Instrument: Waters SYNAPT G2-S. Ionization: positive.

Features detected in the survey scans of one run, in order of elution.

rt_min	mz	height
1.45	180.102	5.5e3
1.45	296.161	5.1e3
1.45	204.069	4.0e3
1.45	159.030	3.2e3
1.45	200.092	2.4e3
1.45	139.039	1.7e3
1.45	111.045	1.4e3
1.45	261.088	1.3e3
1.45	340.151	1.1e3
1.47	244.062	6.6e3
1.47	156.102	5.5e3
1.47	315.155	5.4e3
1.47	292.118	5.4e3
1.47	311.160	4.3e3
1.47	222.080	3.4e3
1.47	245.096	2.9e3
1.47	180.067	2.9e3
1.47	408.185	2.8e3
1.47	149.060	2.5e3
1.47	221.128	2.4e3
1.47	241.118	2.0e3
1.47	214.107	1.9e3
1.47	246.133	1.5e3
1.47	233.093	1.2e3
1.48	209.092	7.9e3
1.48	375.223	6.0e3
1.48	112.076	5.8e3
1.48	256.118	5.5e3
1.48	271.129	5.3e3
1.48	323.160	5.0e3
1.48	126.055	5.0e3
1.48	194.118	4.0e3
1.48	283.110	3.7e3
1.48	220.061	3.4e3
1.48	164.071	3.0e3
1.48	249.085	2.5e3
1.48	221.092	2.4e3
1.48	175.087	2.3e3
1.48	282.097	1.6e3
1.48	354.082	8.0e2
1.50	124.076	5.8e3
1.50	225.124	5.8e3
1.50	313.140	5.7e3
1.50	142.087	5.4e3
1.50	136.076	5.1e3
1.50	340.187	5.0e3
1.50	309.143	4.8e3
1.50	165.055	4.4e3
1.50	183.066	3.7e3
1.50	257.149	2.6e3
1.50	390.138	2.5e3
1.50	122.025	2.5e3
1.50	326.171	2.4e3
1.50	294.181	2.2e3
1.50	224.092	1.8e3
1.50	179.118	1.8e3
1.50	298.175	1.5e3
1.50	286.127	1.1e3
1.50	308.132	1.1e3
1.50	417.186	7.9e2
1.50	341.171	7.1e2
1.52	170.081	6.2e3
1.52	304.165	5.0e3
1.52	183.077	4.8e3
1.52	301.138	3.9e3
1.52	200.036	3.0e3
1.52	114.066	2.7e3
1.52	138.092	2.4e3
1.52	265.119	1.8e3
1.52	165.102	1.6e3
1.52	330.167	1.2e3
1.52	275.070	8.5e2
1.53	167.082	8.3e3
1.53	285.145	8.2e3
1.53	336.155	7.9e3
1.53	154.086	6.2e3
1.53	185.128	5.0e3
1.53	296.161	4.8e3
1.53	282.180	3.3e3
1.53	329.171	2.5e3
1.53	193.098	2.5e3
1.53	148.112	2.1e3
1.53	307.129	2.0e3
1.53	294.135	1.7e3
1.53	216.123	1.6e3
1.53	238.107	1.5e3
1.53	320.161	1.1e3
1.53	264.088	1.0e3
1.53	299.124	9.2e2
1.53	233.128	5.8e2
1.55	151.087	5.8e3
1.55	364.139	3.6e3
1.55	175.123	3.6e3
1.55	136.040	3.2e3
1.55	234.079	2.6e3
1.55	295.165	2.3e3
1.55	194.081	2.1e3
1.55	291.134	1.9e3
1.55	173.129	1.2e3
1.55	292.084	1.2e3
1.55	233.150	1.1e3
1.55	271.166	8.6e2
1.57	154.098	4.6e3
1.57	152.107	3.2e3
1.57	263.139	3.1e3
1.57	174.092	2.7e3
1.57	292.166	2.5e3
1.57	176.107	2.4e3
1.57	179.082	2.3e3
1.57	218.048	1.2e3
1.57	266.103	1.0e3
1.57	337.142	6.7e2
1.59	245.150	5.2e3
1.59	224.128	4.8e3
1.59	241.071	4.7e3
1.59	176.071	3.1e3
1.59	302.160	2.4e3
1.59	349.140	2.3e3
1.59	174.058	2.2e3
1.59	333.147	2.1e3
1.59	196.061	1.8e3
1.59	173.082	1.7e3
1.59	269.113	1.7e3
1.59	351.157	1.5e3
1.59	222.112	1.4e3
1.59	282.150	1.3e3
1.59	193.133	1.3e3
1.59	181.050	1.2e3
1.60	286.140	5.8e3
1.60	197.092	3.8e3
1.60	681.357	3.6e3
1.60	186.113	3.5e3
1.60	250.144	3.3e3
1.60	165.093	3.1e3
1.60	251.103	3.1e3
1.60	164.107	2.9e3
1.60	177.055	2.8e3
1.60	244.129	2.8e3
1.60	195.066	1.9e3
1.60	206.082	1.9e3
1.60	252.123	1.5e3
1.60	306.144	1.5e3
1.60	237.089	1.0e3
1.60	218.092	7.6e2
1.62	206.118	8.8e3
1.62	236.092	8.0e3
1.62	132.102	7.7e3
1.62	205.097	6.3e3
1.62	261.144	5.5e3
1.62	179.071	5.2e3
1.62	383.153	4.8e3
1.62	195.077	4.0e3
1.62	118.065	3.9e3
1.62	223.144	3.2e3
1.62	164.037	3.0e3
1.62	310.176	2.9e3
1.62	170.062	2.2e3
1.62	197.080	2.1e3
1.62	293.114	1.6e3
1.62	187.108	1.0e3
1.65	207.065	6.7e3
1.65	313.139	5.9e3
1.65	198.076	5.9e3
1.65	167.118	5.2e3
1.65	382.110	4.9e3
1.65	195.113	4.5e3
1.65	140.071	4.1e3
1.65	219.114	3.3e3
1.65	277.118	3.1e3
1.65	225.076	3.1e3
1.65	123.044	2.6e3
1.65	163.039	2.3e3
1.65	171.114	2.2e3
1.65	301.175	2.1e3
1.65	203.083	2.0e3
1.65	163.087	2.0e3
1.65	357.165	1.9e3
1.65	353.136	1.5e3
1.65	259.108	1.3e3
1.65	325.176	1.1e3
1.65	246.077	8.4e2
1.65	235.144	8.1e2
1.67	156.102	7.5e3
1.67	247.108	5.4e3
1.67	155.070	5.0e3
1.67	287.160	4.8e3
1.67	178.086	4.3e3
1.67	253.155	4.1e3
1.67	357.211	3.3e3
1.67	241.155	2.5e3
1.67	263.102	1.7e3
1.67	125.060	1.4e3
1.67	439.170	1.2e3
1.67	158.060	1.1e3
1.67	254.152	1.1e3
1.67	309.180	1.0e3
1.67	421.160	1.0e3
1.67	314.157	1.0e3
1.67	244.097	9.8e2
1.67	232.097	9.2e2
1.67	321.144	8.2e2
1.68	152.071	4.4e3
1.68	110.060	3.7e3
1.68	207.113	2.6e3
1.68	310.212	2.3e3
1.68	155.118	1.7e3
1.68	261.124	1.7e3
1.68	179.118	1.4e3
1.68	200.128	1.3e3
1.68	217.097	1.1e3
1.68	139.039	7.4e2
1.68	139.076	6.6e2
1.70	244.154	8.8e3
1.70	623.123	7.4e3
1.70	245.160	6.2e3
1.70	183.113	3.3e3
1.70	310.146	2.6e3
1.70	387.201	2.0e3
1.70	252.159	1.9e3
1.70	283.113	1.6e3
1.70	279.094	1.4e3
1.72	166.086	8.6e3
1.72	159.029	7.9e3
1.72	316.175	6.7e3
1.72	401.237	3.9e3
1.72	401.181	2.4e3
1.73	362.217	8.5e3
1.73	120.081	7.5e3
1.73	223.097	6.8e3
1.73	133.086	5.0e3
1.73	272.094	4.3e3
1.73	181.086	4.3e3
1.73	241.106	4.3e3
1.73	208.060	2.9e3
1.73	177.112	2.7e3
1.73	212.128	1.3e3
1.73	213.112	1.3e3
1.73	326.170	1.1e3
1.73	141.019	7.6e2
1.75	273.076	5.9e3
1.75	259.075	5.1e3
1.75	449.107	2.2e3
1.75	223.108	2.1e3
1.75	317.120	1.9e3
1.75	192.066	1.4e3
1.75	245.128	9.1e2
1.77	107.049	5.0e3
1.77	146.060	4.5e3
1.77	225.123	4.4e3
1.77	202.107	4.0e3
1.77	149.060	2.2e3
1.77	195.065	2.2e3
1.77	249.122	2.0e3
1.77	274.110	1.9e3
1.77	127.076	1.4e3
1.77	141.091	9.8e2
1.77	173.108	8.6e2
1.77	131.050	7.9e2
1.77	268.119	6.1e2
1.79	137.060	9.0e3
1.79	283.165	7.9e3
1.79	153.055	7.4e3
1.79	211.144	5.6e3
1.79	156.102	5.3e3
1.79	130.050	4.4e3
1.79	131.086	3.4e3
1.79	250.110	2.9e3
1.79	128.108	2.6e3
1.79	445.264	2.4e3
1.79	237.160	2.3e3
1.79	222.076	2.2e3
1.79	320.120	1.6e3
1.79	255.085	9.6e2
1.79	306.137	5.4e2
1.80	251.139	8.7e3
1.80	180.102	6.1e3
1.80	178.086	4.8e3
1.80	221.129	4.5e3
1.80	283.128	4.4e3
1.80	205.097	3.7e3
1.80	359.135	3.0e3
1.80	164.108	2.4e3
1.80	265.154	2.3e3
1.80	162.091	2.2e3
1.80	146.097	1.8e3
1.80	174.022	1.5e3
1.80	228.123	1.3e3
1.80	313.186	8.9e2
1.82	447.092	8.9e3
1.82	134.060	8.4e3
1.82	427.135	5.9e3
1.82	192.103	4.9e3
1.82	406.207	3.5e3
1.82	178.050	3.2e3
1.82	167.107	2.9e3
1.82	163.112	2.6e3
1.82	220.097	2.5e3
1.82	121.065	2.4e3
1.82	238.106	2.2e3
1.82	152.107	2.2e3
1.82	246.080	2.0e3
1.82	153.091	1.8e3
1.82	229.155	1.7e3
1.82	119.086	1.7e3
1.82	150.056	1.5e3
1.82	106.066	1.3e3
1.82	527.048	8.4e2
1.82	232.117	8.1e2
1.82	129.070	7.7e2
1.82	206.118	6.6e2
1.84	195.101	7.4e3
1.84	158.060	4.8e3
1.84	372.126	3.5e3
1.84	310.165	3.0e3
1.84	289.069	2.9e3
1.84	175.148	2.9e3
1.84	207.066	2.9e3
1.84	316.211	2.7e3
1.84	242.139	2.3e3
1.84	204.102	1.8e3
1.84	132.045	1.7e3
1.84	229.119	1.0e3
1.84	205.086	9.1e2
1.84	183.101	8.5e2
1.84	103.055	6.3e2
1.84	334.141	6.1e2
1.84	249.112	6.0e2
1.85	227.139	8.7e3
1.85	166.123	8.3e3
1.85	276.126	4.3e3
1.85	387.162	2.8e3
1.85	168.102	2.1e3
1.85	163.075	1.9e3
1.85	135.081	1.7e3
1.85	423.162	1.7e3
1.85	220.061	1.5e3
1.85	171.117	1.2e3
1.85	346.198	7.5e2
1.85	187.111	7.3e2
1.85	311.147	7.0e2
1.87	174.092	7.6e3
1.87	166.087	6.7e3
1.87	189.127	6.5e3
1.87	266.139	4.5e3
1.87	160.076	4.5e3
1.87	231.112	4.4e3
1.87	232.133	2.1e3
1.87	168.081	1.8e3
1.87	211.132	1.6e3
1.87	115.054	7.9e2
1.87	154.066	6.6e2
1.89	207.138	5.5e3
1.89	243.134	4.0e3
1.89	271.130	3.2e3
1.89	123.044	3.0e3
1.89	201.124	3.0e3
1.89	247.130	2.8e3
1.89	225.123	2.3e3
1.89	273.076	1.1e3
1.92	109.101	8.2e3
1.92	151.112	4.8e3
1.92	331.132	3.9e3
1.92	123.117	3.6e3
1.92	345.159	3.2e3
1.92	143.073	3.0e3
1.92	151.076	1.6e3
1.92	275.138	1.4e3
1.93	233.128	9.2e3
1.93	417.117	9.0e3
1.93	158.097	6.2e3
1.93	146.097	6.0e3
1.93	161.108	4.6e3
1.93	163.123	4.1e3
1.93	176.107	3.6e3
1.93	162.092	3.6e3
1.93	176.072	3.4e3
1.93	148.076	3.2e3
1.93	357.151	2.8e3
1.93	122.060	2.5e3
1.93	173.132	1.9e3
1.93	132.081	1.8e3
1.93	313.128	1.7e3
1.93	215.104	1.2e3
1.93	202.087	5.8e2
1.95	209.117	8.6e3
1.95	411.162	5.5e3
1.95	131.086	4.0e3
1.95	191.107	3.9e3
1.95	550.343	2.7e3
1.95	252.123	2.2e3
1.95	305.149	1.9e3
1.95	159.092	1.6e3
1.95	366.117	6.7e2
1.97	253.118	2.5e3
1.97	286.111	2.0e3
1.97	125.097	2.0e3
1.97	177.102	1.6e3
1.97	241.120	1.2e3
1.99	302.150	8.4e3
1.99	179.107	5.1e3
